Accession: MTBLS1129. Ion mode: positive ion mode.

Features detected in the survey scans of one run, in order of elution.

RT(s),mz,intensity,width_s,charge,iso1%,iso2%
422,483.945,8.3e3,2,-,-,-
422,985.610,7.4e3,3,1,58,-
422,500.243,7.3e3,4,-,-,-
422,261.653,6.2e3,4,-,-,-
422,421.270,5.6e3,4,1,25,-
422,464.531,5.2e3,2,-,-,-
422,493.808,5.0e3,3,-,-,-
422,530.255,3.4e3,4,-,-,-
422,579.270,3.3e3,4,-,-,-
422,311.607,2.9e3,1,-,-,-
422,459.218,2.7e3,4,-,-,-
422,400.303,2.5e3,3,-,-,-
422,367.178,2.2e3,3,2,44,-
422,279.616,4.0e3,4,-,-,-
422,443.251,2.7e3,5,-,-,-
422,940.531,2.4e3,3,-,-,-
422,762.597,4.1e3,7,-,-,-
422,781.953,4.0e3,3,2,79,-
422,491.792,2.7e3,3,2,62,-
423,646.277,1.4e4,4,-,-,-
423,514.332,1.4e4,3,2,67,-
423,184.072,9.4e3,4,-,-,-
423,541.292,8.6e3,3,2,54,-
423,531.310,7.2e3,3,2,64,-
423,272.659,2.7e3,4,-,-,-
423,295.188,2.4e3,4,-,-,-
423,627.470,9.9e3,2,1,32,-
423,294.188,7.6e3,4,2,47,-
423,533.305,6.3e3,2,2,48,-
423,283.175,4.4e3,3,-,-,-
423,794.991,3.5e3,2,2,91,-
423,177.957,3.2e3,6,-,-,-
423,510.770,2.3e3,3,-,-,-
423,530.378,1.7e4,4,-,-,-
423,805.025,5.7e3,2,2,118,-
423,303.192,5.6e3,4,-,-,-
423,291.645,4.4e3,3,-,-,-
423,370.366,4.0e3,4,-,-,-
423,808.026,3.9e3,3,1,72,-
423,585.830,3.3e3,4,2,44,-
423,312.162,3.1e3,4,-,-,-
423,839.522,2.6e3,2,2,82,-
423,332.133,2.6e3,4,-,-,-
423,375.214,2.3e3,3,3,71,-
424,323.638,1.4e4,4,2,31,-
424,592.346,9.8e3,4,-,-,-
424,552.331,7.9e3,3,2,49,-
424,535.356,7.1e3,3,2,95,-
424,554.332,6.9e3,3,2,74,-
424,647.287,6.7e3,5,1,46,-
424,311.163,6.0e3,4,2,34,-
424,604.310,2.4e3,4,-,-,-
424,388.203,2.3e3,4,-,-,-
424,571.305,2.2e3,3,2,60,-
424,625.312,1.3e4,4,-,-,-
424,626.305,7.7e3,4,1,24,-
424,614.337,7.0e3,4,1,33,-
424,332.626,6.1e3,4,2,35,-
424,630.302,4.4e3,5,-,-,-
424,333.622,2.5e3,5,-,-,-
424,299.653,2.3e3,5,-,-,-
424,604.303,2.3e3,3,-,-,-
424,628.291,2.3e3,3,1,55,-
424,735.416,6.7e3,3,1,42,-
424,315.651,5.1e3,4,2,46,-
424,512.414,2.7e3,4,-,-,-
424,832.588,2.6e3,3,-,-,-
424,632.944,2.4e3,4,2,66,-
425,593.347,3.5e3,4,1,52,-
425,600.400,3.2e3,3,-,-,-
425,632.950,2.6e3,5,-,-,-
425,303.694,2.5e3,4,2,58,-
425,475.281,6.4e3,8,1,24,-
425,355.282,5.0e3,4,1,33,-
425,442.388,3.0e3,3,-,-,-
426,429.328,2.3e3,3,-,-,-
427,429.320,2.2e3,3,-,-,-
427,372.283,2.7e3,3,-,-,-
427,570.468,2.5e3,3,-,-,-
427,297.239,4.3e3,4,-,-,-
427,441.297,3.5e3,2,-,-,-
427,367.321,3.2e3,5,-,-,-
427,385.289,3.1e3,3,-,-,-
428,530.321,8.8e3,4,1,25,-
428,273.646,4.0e3,3,2,30,-
428,255.942,3.7e3,4,-,-,-
428,503.246,2.5e3,4,-,-,-
428,184.002,4.0e3,7,-,-,-
428,490.331,3.0e3,4,-,-,-
428,343.787,2.6e3,24,-,-,-
428,221.120,5.3e3,3,2,27,-
428,724.530,2.3e3,5,-,-,-
428,403.283,1.4e4,3,1,27,-
428,311.257,5.0e3,4,-,-,-
429,294.670,1.6e4,4,2,34,-
429,184.111,3.9e3,3,2,23,-
429,344.259,3.7e3,5,-,-,-
429,329.268,3.4e3,3,1,24,-
429,487.238,3.2e3,3,-,-,-
429,550.625,2.7e3,3,-,-,-
429,441.237,2.4e3,2,-,-,-
429,217.104,5.2e3,6,-,-,-
429,634.335,5.0e3,3,1,35,-
430,450.308,4.8e3,3,-,-,-
430,362.240,2.8e3,10,-,-,-
430,398.762,2.4e3,10,-,-,-
430,273.914,3.0e3,10,-,-,-
430,413.785,2.8e3,30,-,-,-
431,516.384,2.4e3,20,1,35,-
431,399.769,7.6e3,31,2,43,-
431,229.139,3.8e3,9,-,-,-
431,412.777,3.0e3,27,-,-,-
431,218.151,2.2e3,12,-,-,-
431,341.304,7.5e3,12,-,-,-
432,371.766,4.8e3,33,-,-,-
432,396.285,2.9e3,3,1,30,-
432,229.142,3.7e3,5,-,-,-
432,347.195,2.5e3,3,-,-,-
433,359.151,7.2e3,3,1,22,-
433,325.200,4.5e3,3,1,32,33
433,409.163,3.2e3,3,-,-,-
433,564.261,2.5e3,9,-,-,-
433,526.314,1.9e4,9,1,25,-
433,548.293,4.8e3,11,1,30,-
433,285.221,4.7e3,3,-,-,-
433,669.417,3.1e3,16,-,-,-
433,779.540,2.7e3,5,-,-,-
433,384.307,2.5e3,9,-,-,-
433,735.416,1.4e4,3,1,40,10
433,461.232,8.5e3,3,1,24,-
433,300.288,4.1e3,4,-,-,-
433,828.554,2.5e3,3,-,-,-
433,261.646,2.4e3,4,-,-,-
434,504.277,1.9e4,3,1,20,-
434,294.315,1.1e4,3,1,21,-
434,522.248,6.7e3,3,1,27,41
434,466.717,5.8e3,2,-,-,-
434,445.268,4.8e3,3,1,25,-
434,337.271,4.8e3,4,-,-,-
434,484.250,4.5e3,3,-,-,-
434,832.578,4.0e3,5,-,-,-
434,534.303,3.9e3,3,1,33,25
434,312.328,3.7e3,3,1,24,-
434,485.300,3.2e3,3,2,61,-
434,567.271,3.0e3,3,-,-,-
434,502.262,2.6e3,2,-,-,-
434,258.130,2.5e3,6,-,-,-
434,731.541,2.3e3,13,-,-,-
434,392.288,2.2e3,4,-,-,-
434,530.359,5.6e3,3,-,-,-
434,388.393,4.6e3,3,1,30,-
435,733.403,4.9e3,3,1,43,-
435,379.283,1.9e4,3,1,22,-
435,401.267,1.5e4,3,1,23,-
435,209.120,6.7e3,3,2,24,-
435,463.237,4.4e3,3,-,-,-
435,402.266,3.4e3,3,-,-,-
435,807.576,2.8e3,6,-,-,-
435,372.267,2.3e3,3,-,-,-
436,282.281,3.9e3,3,-,-,-
436,445.121,3.5e3,3,-,-,-
437,317.178,6.1e3,7,1,20,-
437,279.229,1.5e4,3,1,21,-
437,225.911,6.4e3,16,1,16,-
437,145.954,2.6e3,29,-,-,-
438,167.986,2.4e3,16,-,-,-
438,751.411,6.9e3,3,-,-,-
438,450.291,4.1e3,7,-,-,-
439,514.325,3.9e3,4,-,-,-
439,534.355,3.6e3,3,1,32,-
439,399.323,3.2e3,3,-,-,-
439,575.503,2.2e3,7,-,-,-
439,374.260,3.6e3,3,-,-,-
440,319.196,7.4e3,4,-,-,-
440,423.258,5.5e3,3,1,36,-
440,456.225,4.4e3,3,1,26,-
440,189.127,4.2e3,3,2,36,-
440,206.106,3.0e3,3,2,35,-
440,400.304,3.0e3,3,-,-,-
440,539.166,2.3e3,2,-,-,-
440,355.283,1.6e4,3,1,25,-
440,245.227,1.6e4,4,1,19,-
440,507.213,2.5e3,2,-,-,-
440,427.287,6.8e3,2,-,-,-
440,508.432,5.3e3,3,1,28,-
440,548.402,2.6e3,4,2,44,-
440,604.535,2.2e3,18,-,-,-
441,335.152,5.7e3,3,1,23,-
441,340.397,4.1e3,3,-,-,-
442,326.305,9.8e3,4,1,21,-
442,344.261,5.9e3,4,1,23,13
442,437.195,3.5e3,24,-,-,-
442,311.253,2.9e3,6,-,-,-
442,538.342,2.9e3,17,-,-,-
442,348.286,2.4e3,4,-,-,-
443,184.985,8.3e3,29,-,-,-
443,413.269,6.3e3,19,-,-,-
443,450.298,3.8e3,4,-,-,-
443,182.961,3.4e3,95,-,-,-
443,311.258,2.7e3,2,-,-,-
443,722.508,2.3e3,18,-,-,-
443,167.991,2.2e3,2,-,-,-
443,125.085,6.6e3,29,-,-,-
443,143.959,6.2e3,19,-,-,-
443,428.334,5.5e3,29,1,24,-
443,516.384,3.0e3,9,-,-,-
443,504.342,2.9e3,16,1,33,-
443,186.981,3.2e3,30,-,-,-
443,362.238,3.0e3,12,-,-,-
443,560.414,2.3e3,11,1,41,-
444,398.760,2.4e3,23,-,-,-
444,111.091,2.3e3,13,-,-,-
444,337.104,3.3e3,28,-,-,-
444,410.762,4.0e3,39,-,-,-
444,201.975,2.7e3,59,-,-,-
444,372.275,2.2e3,5,-,-,-
444,478.328,5.2e3,29,1,25,-
444,751.392,3.9e3,2,-,-,-
445,496.339,4.6e3,4,1,25,-
445,472.362,4.3e3,31,-,-,-
445,149.081,4.2e3,36,-,-,-
445,502.330,3.0e3,32,-,-,-
445,724.524,2.2e3,7,-,-,-
445,625.521,2.3e3,9,-,-,-
446,229.139,4.1e3,3,-,-,-
446,308.189,3.2e3,3,-,-,-
446,538.384,7.6e3,3,1,26,-
446,578.514,4.3e3,21,-,-,-
446,560.374,3.1e3,3,-,-,-
447,546.485,1.3e4,16,1,37,-
447,167.986,2.2e3,20,-,-,-
447,338.339,3.3e3,5,-,-,-
447,427.304,4.3e3,7,-,-,-
447,452.169,2.8e3,3,-,-,-
447,768.563,2.5e3,1,-,-,-
447,269.227,2.2e3,3,-,-,-
448,351.217,1.5e4,3,1,30,14
448,435.180,7.3e3,4,1,28,-
448,518.357,4.4e3,2,-,-,-
448,383.164,4.0e3,2,1,22,-
448,812.614,3.7e3,5,-,-,-
448,717.414,3.1e3,2,1,38,-
448,389.180,2.3e3,3,-,-,-
448,411.262,2.2e3,7,-,-,-
448,506.493,6.1e3,23,1,37,-
448,293.225,5.4e3,3,1,27,-
448,518.365,4.2e3,5,1,29,-
448,453.153,3.0e3,3,1,27,40
448,820.518,2.6e3,7,1,47,-
448,339.295,2.6e3,3,-,-,-
448,790.554,3.8e3,26,-,-,-
448,453.159,2.9e3,5,-,-,-
448,666.474,2.5e3,14,-,-,-
448,768.548,2.5e3,2,-,-,-
448,575.505,2.3e3,13,-,-,-
448,419.207,2.3e3,4,-,-,-
449,459.283,3.2e3,3,-,-,-
449,445.331,3.0e3,7,-,-,-
449,678.509,2.2e3,3,-,-,-
449,679.418,6.0e3,3,1,39,-
450,166.107,3.1e3,31,-,-,-
450,258.130,2.5e3,5,-,-,-
450,338.345,6.9e3,5,-,-,-
450,151.035,6.6e3,1,-,-,-
450,241.885,5.9e3,2,-,-,-
450,310.311,4.6e3,7,-,-,-
451,343.286,1.1e4,25,1,13,-
451,460.272,3.2e3,24,-,-,-
451,384.308,2.8e3,13,-,-,-
451,359.240,2.7e3,18,-,-,-
451,889.527,2.6e3,10,1,64,-
451,741.529,2.6e3,10,1,73,-
451,163.098,2.3e3,29,-,-,-
451,256.263,1.2e4,4,1,21,-
451,427.296,5.4e3,2,-,-,-
451,604.536,2.7e3,11,-,-,-
451,412.782,2.3e3,2,-,-,-
452,403.281,1.2e4,2,1,22,-
452,382.301,5.0e3,3,-,-,-
452,210.126,4.3e3,3,2,27,-
452,378.298,4.2e3,6,-,-,-
452,284.913,2.5e3,5,-,-,-
452,311.150,1.3e4,3,1,24,35
452,289.250,5.8e3,3,-,-,-
452,133.063,3.9e3,97,-,-,-
452,465.255,3.8e3,4,1,23,-
452,363.287,2.9e3,2,1,24,-
452,746.572,2.7e3,7,-,-,-
452,352.177,1.3e4,3,1,22,40
452,219.210,1.2e4,3,1,17,-
452,238.222,5.4e3,4,-,-,-
452,334.204,5.3e3,3,1,22,-
452,318.226,4.5e3,3,-,-,-
452,255.232,4.5e3,2,-,-,-
452,293.177,4.2e3,3,-,-,-
453,735.672,1.6e4,3,-,-,-
453,742.775,1.3e4,2,-,-,-
453,796.545,8.6e3,2,1,37,-
453,529.252,7.7e3,3,1,31,-
453,755.492,3.8e3,2,-,-,-
453,490.215,2.7e3,3,-,-,-
453,602.414,2.3e3,4,-,-,-
454,159.076,1.7e4,3,-,-,-
454,377.184,1.4e4,3,2,44,-
454,753.359,1.0e4,3,1,41,47
454,804.398,9.7e3,3,1,40,-
454,325.138,9.1e3,3,1,16,-
454,703.448,7.3e3,3,-,-,-
454,378.184,7.0e3,3,1,26,-
454,360.209,6.3e3,3,2,51,-
454,585.316,4.5e3,3,1,34,-
454,721.559,2.9e3,3,-,-,-
454,107.048,2.3e3,2,-,-,-
454,289.247,3.1e3,3,-,-,-
455,757.375,3.6e3,4,1,38,-
455,259.170,1.2e4,3,-,-,-
455,565.312,9.2e3,12,1,27,-
455,207.136,7.2e3,3,-,-,-
455,627.532,7.1e3,52,1,41,-
455,678.505,4.0e3,24,-,-,-
455,813.684,3.2e3,21,-,-,-
455,358.164,3.1e3,3,-,-,-
455,131.084,3.0e3,3,-,-,-
455,209.153,2.6e3,3,-,-,-
455,782.851,1.6e4,3,-,-,-
455,341.303,1.5e4,13,-,-,-
455,733.380,1.5e4,3,1,43,-
455,235.169,1.5e4,3,-,-,-
455,669.415,1.4e4,4,1,33,12
455,687.387,9.2e3,3,1,41,46
455,359.165,8.6e3,3,-,-,-
455,850.553,8.5e3,3,-,-,-
455,605.549,7.6e3,59,1,40,-
455,411.179,7.4e3,5,1,24,-
455,437.300,7.2e3,26,1,23,-
455,603.534,7.1e3,59,1,40,-
455,666.483,5.0e3,3,-,-,-
455,245.227,4.6e3,4,-,-,-
455,203.178,3.9e3,3,-,-,-
455,128.061,3.8e3,3,-,-,-
455,223.167,3.7e3,3,-,-,-
455,115.054,3.7e3,3,-,-,-
455,249.185,3.5e3,3,-,-,-
455,135.116,3.3e3,3,-,-,-
455,177.162,3.3e3,3,-,-,-
455,746.592,3.2e3,11,-,-,-
455,706.534,2.9e3,24,-,-,-
455,601.516,2.8e3,52,-,-,-
455,191.179,2.8e3,3,-,-,-
455,876.569,2.6e3,3,1,45,-
455,703.844,2.6e3,3,-,-,-
455,171.115,2.6e3,1,-,-,-
455,878.585,2.5e3,3,-,-,-
455,193.121,2.4e3,3,-,-,-
455,428.169,2.4e3,4,-,-,-
455,629.551,2.3e3,15,-,-,-
455,121.100,2.3e3,3,-,-,-
455,151.147,2.2e3,3,-,-,-
456,118.064,1.6e4,82,-,-,-
456,872.539,5.3e3,3,1,46,24
456,802.535,3.5e3,3,-,-,-
456,417.198,3.4e3,4,-,-,-
456,794.585,3.3e3,3,-,-,-
456,815.635,3.0e3,24,-,-,-
456,346.274,2.9e3,2,-,-,-
456,625.516,2.7e3,8,1,50,-
456,583.323,1.7e4,12,1,29,-
456,413.262,6.3e3,3,-,-,-
456,645.297,3.9e3,15,-,-,-
456,271.279,3.7e3,3,-,-,-
456,639.282,2.7e3,10,-,-,-
456,429.154,2.5e3,5,-,-,-
456,728.512,2.4e3,3,-,-,-
457,633.521,4.0e3,4,1,37,-
457,480.347,3.0e3,4,-,-,-
457,774.608,2.4e3,11,-,-,-
457,744.506,4.4e3,1,-,-,-
457,342.307,3.4e3,14,-,-,-
457,740.513,2.9e3,3,-,-,-
457,407.257,2.2e3,3,-,-,-
457,425.286,7.7e3,3,1,23,-
457,536.466,2.7e3,3,-,-,-
458,225.911,3.0e3,6,-,-,-
458,171.147,2.3e3,12,-,-,-
458,460.279,2.5e3,14,-,-,-
458,280.095,3.2e3,4,-,-,-
458,606.548,2.2e3,2,-,-,-
458,407.253,2.2e3,4,-,-,-
459,174.126,3.3e3,2,-,-,-
459,163.097,2.2e3,3,-,-,-
459,383.276,3.6e3,37,-,-,-
459,369.209,1.3e4,3,1,21,-
459,125.082,6.1e3,4,-,-,-
459,746.568,3.0e3,3,-,-,-
459,353.232,2.7e3,2,-,-,-
460,387.182,1.9e4,3,1,19,32
460,343.788,5.1e3,41,-,-,-
460,247.167,3.5e3,4,-,-,-
460,375.225,1.6e4,3,1,20,-
460,407.260,2.3e3,3,-,-,-
